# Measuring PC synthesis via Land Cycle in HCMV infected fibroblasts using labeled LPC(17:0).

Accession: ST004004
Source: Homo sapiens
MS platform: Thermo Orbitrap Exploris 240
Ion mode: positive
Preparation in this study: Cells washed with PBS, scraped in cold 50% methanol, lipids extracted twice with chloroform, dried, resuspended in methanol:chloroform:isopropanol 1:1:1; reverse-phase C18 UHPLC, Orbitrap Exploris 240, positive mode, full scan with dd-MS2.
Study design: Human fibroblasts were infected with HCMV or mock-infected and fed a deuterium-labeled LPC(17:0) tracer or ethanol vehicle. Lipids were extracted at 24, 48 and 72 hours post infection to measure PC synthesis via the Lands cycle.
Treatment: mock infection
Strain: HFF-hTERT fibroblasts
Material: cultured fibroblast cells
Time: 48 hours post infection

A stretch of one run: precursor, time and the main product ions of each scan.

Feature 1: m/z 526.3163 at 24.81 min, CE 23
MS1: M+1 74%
91.0315=5063;150.9018=5673;187.9916=5580;202.0896=9999;218.8983=5073;
228.9576=5209;322.0851=5146;381.2766=5732

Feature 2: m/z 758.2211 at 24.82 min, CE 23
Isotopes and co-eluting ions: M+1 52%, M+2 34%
149.0449=927;167.0552=663;221.0845=1423;225.0429=1130;239.0957=1401;
259.7525=637;281.0504=3996;299.0615=9999;341.0181=1355;355.0701=4482;
359.0283=4194;369.1231=651;415.0359=3698;429.0888=6777;475.0051=732;
503.1073=6591;672.9296=641;758.2192=939

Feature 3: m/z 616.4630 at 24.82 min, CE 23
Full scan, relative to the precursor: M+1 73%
106.9528=8388;177.1329=8661;204.9674=8456;286.8275=8383;366.2516=8202;
466.8733=8608;497.2112=8954;509.8738=9999;569.2178=9223

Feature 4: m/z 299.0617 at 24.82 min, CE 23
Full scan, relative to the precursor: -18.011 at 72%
68.1015=6330;88.0009=5325;225.1270=9999;245.1797=5518

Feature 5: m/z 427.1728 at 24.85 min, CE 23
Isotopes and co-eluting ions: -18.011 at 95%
103.1323=1632;159.1391=1754;168.9949=1680;195.8807=1710;213.1185=1728;
367.6986=1651;420.0788=2082;427.1732=9999

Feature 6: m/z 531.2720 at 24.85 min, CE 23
88.9781=1871;202.0776=9999;222.8961=1791;305.8603=1721;408.1528=1593;
531.2708=4624

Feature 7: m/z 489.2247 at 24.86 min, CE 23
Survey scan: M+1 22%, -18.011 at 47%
87.9481=588;88.9778=583;135.9720=506;165.9035=508;202.0777=2683;
400.9862=591;489.2250=9999

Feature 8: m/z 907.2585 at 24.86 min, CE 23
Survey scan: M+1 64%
127.9075=2109;128.0202=2019;202.0782=9999;237.8880=2217;361.0663=2490;
821.3613=2433;866.2194=2219

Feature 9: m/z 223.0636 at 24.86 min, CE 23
67.9655=1462;184.2018=1695;184.9438=1559;197.8140=1627;202.0778=9999;
223.0642=8759

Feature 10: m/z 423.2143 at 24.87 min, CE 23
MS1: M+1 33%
202.0777=4416;221.7638=727;330.9147=772;423.2141=9999

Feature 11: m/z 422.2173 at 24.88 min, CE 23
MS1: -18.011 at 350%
88.9784=1716;96.0595=1680;166.2176=1550;175.9424=1861;202.0780=9999;
217.2554=1725

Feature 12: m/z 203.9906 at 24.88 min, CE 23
127.0792=1283;202.0779=7213;203.9906=9999

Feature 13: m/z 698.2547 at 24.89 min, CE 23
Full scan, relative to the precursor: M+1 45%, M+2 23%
192.9987=1963;202.0782=9999;203.0810=2683;228.9626=2300;259.9052=1880;
259.9935=2097;288.1102=2213;369.1230=2472;455.0077=1960;463.1442=1987;
547.0121=1932

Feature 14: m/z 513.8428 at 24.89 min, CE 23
74.9337=1955;202.0777=9999;228.9654=3315;445.6861=2268

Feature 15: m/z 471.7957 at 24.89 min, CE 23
74.0019=1933;97.0813=1435;202.0776=9999;316.3200=1537;405.7206=1588

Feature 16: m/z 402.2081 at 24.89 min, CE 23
54.9750=1666;67.0107=1606;68.0909=1548;83.0568=1719;160.0367=1915;
202.0780=9999

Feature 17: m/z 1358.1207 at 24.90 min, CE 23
163.1187=7572;212.7061=8232;767.0246=7997;996.9037=9999

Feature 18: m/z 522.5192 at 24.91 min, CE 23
58.1297=7895;71.1340=9999;79.3254=8944;96.8251=7323;129.3418=7685;
186.2293=9779;191.9951=8305;449.0364=9198

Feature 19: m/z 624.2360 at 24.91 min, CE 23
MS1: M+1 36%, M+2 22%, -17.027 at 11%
88.9782=9999;172.9438=8476;255.2838=8891;310.3822=6513;413.1421=7646;
461.2650=8808

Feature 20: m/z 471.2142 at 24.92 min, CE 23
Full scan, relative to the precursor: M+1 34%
110.9232=1442;141.9284=1825;168.9736=1500;284.2353=1488;387.4400=1626;
471.2134=9999

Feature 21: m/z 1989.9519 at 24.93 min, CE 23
164.7024=2956;228.9621=9999;1132.7087=3576

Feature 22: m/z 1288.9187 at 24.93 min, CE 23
144.0157=6865;240.2449=7153;348.9620=7802;927.0412=9999

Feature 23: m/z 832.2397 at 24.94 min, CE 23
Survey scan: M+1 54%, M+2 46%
153.9132=766;189.9341=735;202.0895=981;221.0852=835;239.0949=1717;
281.0512=1568;299.0617=2237;342.2815=704;355.0699=9999;415.0358=876;
429.0889=1183

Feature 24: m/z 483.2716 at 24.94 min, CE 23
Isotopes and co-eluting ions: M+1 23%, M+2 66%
56.6218=2861;62.8299=3078;63.3416=2988;74.4316=2773;74.4912=3298;
90.3174=2793;118.8009=2951;128.2538=2629;129.4432=2944;130.3066=3662;
161.3129=2822;180.6637=2851;228.9579=6445;228.9734=9999;410.4246=3332

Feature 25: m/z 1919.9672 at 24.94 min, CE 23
179.3425=7836;181.6747=7631;207.1339=7778;217.1509=7670;388.6761=7768;
457.8775=8471;468.3578=7997;521.5789=8139;529.1493=7323;941.0668=8578;
1017.2386=9042;1022.4585=8319;1508.7164=9999;1511.3569=8515;1820.8969=9989

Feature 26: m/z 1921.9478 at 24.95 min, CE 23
173.1904=7055;199.3647=7187;214.6523=6244;292.8769=6161;334.6152=7612;
381.3972=6948;424.0868=7778;568.4011=7094;739.3292=8583;1020.5010=6415;
1108.7185=9999;1219.7961=7289;1698.7140=9086;1906.4302=7865

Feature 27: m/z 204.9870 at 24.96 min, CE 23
84.9596=961;88.9782=1412;196.0754=1009;204.9869=9999

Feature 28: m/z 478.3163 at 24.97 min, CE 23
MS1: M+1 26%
61.9892=9589;179.0477=9193;198.7930=9799;228.9602=9999

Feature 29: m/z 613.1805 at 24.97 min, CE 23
90.0433=4262;356.0711=4814;357.0681=9999;358.0691=6049;509.2595=3701;
582.5488=3899

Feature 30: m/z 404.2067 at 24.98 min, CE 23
74.0242=8246;88.9782=9623;261.0626=9999;286.0253=8544

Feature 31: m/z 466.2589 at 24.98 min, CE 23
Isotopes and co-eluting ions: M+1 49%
63.9524=9003;88.9782=9774;98.8514=8993;151.9077=9252;160.8658=8774;
188.0109=9999;251.2012=9574;251.9217=9023;377.7787=9262

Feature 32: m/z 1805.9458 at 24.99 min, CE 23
160.2201=8212;175.4937=7612;193.0641=6821;203.8269=9403;212.8162=8027;
219.5554=9999;226.5354=8534;299.0210=8017;336.6707=8925;338.9038=8520;
633.5919=8944;751.2703=8730;804.5951=8305;1248.4242=8339

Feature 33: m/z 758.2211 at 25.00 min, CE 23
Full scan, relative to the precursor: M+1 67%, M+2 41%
149.0452=1086;167.0560=1900;173.8854=715;221.0842=1306;224.0636=662;
225.0434=1341;227.1841=638;239.0952=1691;267.2826=665;281.0510=4814;
295.1021=794;299.0613=9999;341.0172=1244;355.0694=5991;359.0286=3964;
415.0358=5053;429.0885=7074;503.1070=6967

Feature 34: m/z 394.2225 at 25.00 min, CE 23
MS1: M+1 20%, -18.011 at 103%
54.0330=7464;58.8675=7830;76.3996=8832;87.9819=8113;124.6824=9999

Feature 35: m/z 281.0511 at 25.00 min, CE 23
89.1259=3601;98.1167=3386;103.0817=3008;197.7711=3520;228.9628=4646;
272.3150=3554;281.0515=9999

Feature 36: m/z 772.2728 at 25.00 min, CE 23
107.9669=9999;202.0893=9599;228.9631=8153;360.0426=7045;360.0710=7646;
531.9376=5956;572.9367=6894

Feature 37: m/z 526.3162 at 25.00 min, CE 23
63.0790=5200;100.9886=5712;202.0894=9999;352.3176=4763;420.8521=4677

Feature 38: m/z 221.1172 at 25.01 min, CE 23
90.9768=2766;113.1097=539;202.0896=840;203.1060=426;221.1171=9999

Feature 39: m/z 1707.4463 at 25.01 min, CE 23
228.9640=8525;294.0688=9286;339.3963=8114;363.2209=8905;393.8201=9999;
396.3264=7997;457.8068=9008

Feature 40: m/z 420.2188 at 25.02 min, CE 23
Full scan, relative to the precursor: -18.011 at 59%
51.4717=6186;59.7673=6049;78.7012=6786;103.5683=5776;108.6416=6601;
156.2563=5712;202.0894=9999;289.4266=6205;306.5800=5800;371.6624=7314

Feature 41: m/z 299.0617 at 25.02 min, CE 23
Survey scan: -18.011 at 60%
60.9792=4297;77.9913=4869;131.0909=4338;225.1273=9999;235.1610=4293

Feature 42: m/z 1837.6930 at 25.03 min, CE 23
173.5011=8842;213.6275=7900;224.9124=8085;228.9690=9999;528.5787=8363

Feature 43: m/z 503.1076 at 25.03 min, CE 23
66.9391=3586;83.0613=3488;98.9212=3361;121.0224=2712;163.9675=3064;
213.2054=3015;281.0508=5624;299.0616=9130;349.0218=3603;359.0268=3645;
415.0370=9999;416.8882=3125

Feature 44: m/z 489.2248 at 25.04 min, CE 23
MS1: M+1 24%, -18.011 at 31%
54.9410=446;73.8864=577;87.9003=499;120.9648=468;375.7101=531;
489.2249=9999

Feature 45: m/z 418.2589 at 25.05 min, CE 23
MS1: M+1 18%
118.9573=8554;246.9597=8070;249.9234=8861;324.6607=7782;329.8435=9999

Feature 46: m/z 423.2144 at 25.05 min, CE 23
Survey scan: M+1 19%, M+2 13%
105.9092=549;110.8523=571;114.0384=506;126.9427=499;423.2142=9999

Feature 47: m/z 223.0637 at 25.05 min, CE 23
76.8721=1449;106.9177=1402;160.0217=1620;223.0638=9999

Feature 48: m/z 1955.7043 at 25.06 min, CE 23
176.9600=6015;201.2525=6337;202.0894=9999;403.3002=5834;432.7746=7143;
674.0090=5786;838.5594=5825;841.9391=6821;930.0723=6093;1154.3138=5429;
1426.7560=6259;1653.8656=7021;1759.5820=6083

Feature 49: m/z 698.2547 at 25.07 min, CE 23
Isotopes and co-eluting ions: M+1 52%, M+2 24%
98.0834=6464;287.2959=6230;295.1026=9999;430.8651=6508;439.1449=7387;
615.2395=6030

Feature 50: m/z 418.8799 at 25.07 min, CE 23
52.0644=4777;202.0895=9999;225.8380=6025;228.9686=9423;243.2707=5327

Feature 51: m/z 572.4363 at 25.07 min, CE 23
144.0387=7197;273.0962=7504;412.2237=8612;514.5720=7680;555.4116=9999

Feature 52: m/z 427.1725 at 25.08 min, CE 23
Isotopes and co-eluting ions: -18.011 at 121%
228.9662=1638;304.9789=1444;407.8857=1662;427.1721=9999

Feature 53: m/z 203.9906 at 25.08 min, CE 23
70.9406=1141;98.9695=1241;128.9039=1179;203.9906=9999

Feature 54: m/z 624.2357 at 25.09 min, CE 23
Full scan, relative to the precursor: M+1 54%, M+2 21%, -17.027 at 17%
88.0537=6327;130.9014=5883;158.0493=5590;195.1506=6513;202.0593=7660;
202.0893=9999;233.7732=5898;339.7387=7211;375.7494=5517;444.0276=5722

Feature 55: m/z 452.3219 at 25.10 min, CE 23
202.0894=9999;215.9958=4406;248.9165=4787;265.8643=4760;266.1163=5615;
319.0757=4438;342.4151=4409;399.8602=5659

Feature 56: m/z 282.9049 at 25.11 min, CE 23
55.9357=2106;99.1123=2275;160.8952=2169;202.0896=4216;228.9665=9999;
260.2400=2046

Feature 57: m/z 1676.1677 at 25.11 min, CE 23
151.0682=6445;155.0243=5278;157.1372=5566;202.0894=9999;228.9602=7177;
330.4188=5790;453.4451=7328;510.1319=6342;519.2483=5732;631.0278=5703;
879.4647=7587

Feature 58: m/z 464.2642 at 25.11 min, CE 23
56.0687=1218;62.9219=1786;71.9294=1701;89.0435=1703;202.0777=9999;
239.1497=1838;269.7107=1608;391.0824=1544

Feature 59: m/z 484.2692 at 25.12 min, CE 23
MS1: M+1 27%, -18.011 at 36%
178.0951=1712;199.9474=2005;202.0779=9999;203.0804=1683;228.9603=1894;
228.9727=2253;258.8542=1792;305.1912=1904;334.1010=1864;484.2747=4763

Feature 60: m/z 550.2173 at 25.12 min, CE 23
73.9382=1694;96.9774=1439;202.0774=9999;228.9697=1820;245.0644=1286;
262.1293=1730;264.8047=1982;315.0025=1606;353.7304=1634;443.0152=1483;
525.9860=1533

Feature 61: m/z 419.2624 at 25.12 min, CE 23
75.0971=1814;113.0014=2057;139.9280=1593;202.0778=9999;228.9636=6259;
250.7241=1750;340.1249=1592;406.7554=1517

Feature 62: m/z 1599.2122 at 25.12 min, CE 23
202.0779=9999;243.0484=1629;271.0725=1837;406.4316=1671;475.8681=2070;
514.3426=1954;608.0198=1738;640.5895=1761;723.8364=2136;805.4839=1991;
814.8353=1699;862.6095=1645;1102.7850=1688;1176.5021=1869;1423.6691=2264

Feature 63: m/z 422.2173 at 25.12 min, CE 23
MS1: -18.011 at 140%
62.0441=1572;202.0781=9999;239.7429=1626;393.7570=1598;416.3847=1904

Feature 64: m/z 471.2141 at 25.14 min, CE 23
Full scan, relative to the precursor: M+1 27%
69.9931=1495;139.9417=1715;155.0427=1377;202.0780=9999;228.9709=5395;
246.8811=1511;279.2246=1643;334.2250=1638;363.7495=1648;471.2145=9569

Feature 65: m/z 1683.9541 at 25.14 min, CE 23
151.3484=2051;169.8621=2187;202.0781=9999;225.9413=2459;228.9673=3481;
274.5380=2270;281.2194=2180;554.8174=2353;761.9867=2334;1036.9993=2367

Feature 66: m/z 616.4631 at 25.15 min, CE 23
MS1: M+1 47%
65.3330=1640;71.7511=2086;77.6034=1755;78.7067=1710;180.5336=1803;
202.0778=9999;576.3670=1936

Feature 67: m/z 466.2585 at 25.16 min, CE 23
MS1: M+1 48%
64.2710=9999;68.3025=8930;96.4144=9823;101.2132=9931;103.5236=8344;
108.3468=8744;112.0656=8857;116.4807=8515;159.6562=9398;298.4492=9042;
371.7612=9843

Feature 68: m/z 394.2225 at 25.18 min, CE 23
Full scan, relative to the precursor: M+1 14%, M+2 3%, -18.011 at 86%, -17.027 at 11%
147.8616=8271;228.9162=8235;250.9728=9999;300.3153=9626

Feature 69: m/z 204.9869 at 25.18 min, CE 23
46.9591=940;57.0059=832;88.9782=1774;144.0821=850;204.9870=9999

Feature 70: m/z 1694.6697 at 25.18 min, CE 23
174.2573=9989;468.2359=9823;763.8560=9682;918.9318=9999

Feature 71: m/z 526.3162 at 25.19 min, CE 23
60.0550=5224;84.0728=5507;228.9684=9999;270.8147=5004;390.2449=4370

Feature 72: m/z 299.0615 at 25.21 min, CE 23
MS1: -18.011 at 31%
77.9156=3328;79.0630=3880;93.9892=3779;119.0753=3521;225.1283=9999

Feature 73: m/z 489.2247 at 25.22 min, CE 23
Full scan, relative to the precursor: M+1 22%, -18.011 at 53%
202.0896=1008;217.0390=491;250.2144=512;351.6597=434;356.0032=444;
429.3074=506;439.9024=490;489.2253=9999

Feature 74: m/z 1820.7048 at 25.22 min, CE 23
162.1489=8002;184.1990=6645;193.1576=8222;262.5730=9999;267.4839=8476;
293.3324=8393;319.5759=7607;755.4484=8637;1416.2843=9023;1779.7812=8949
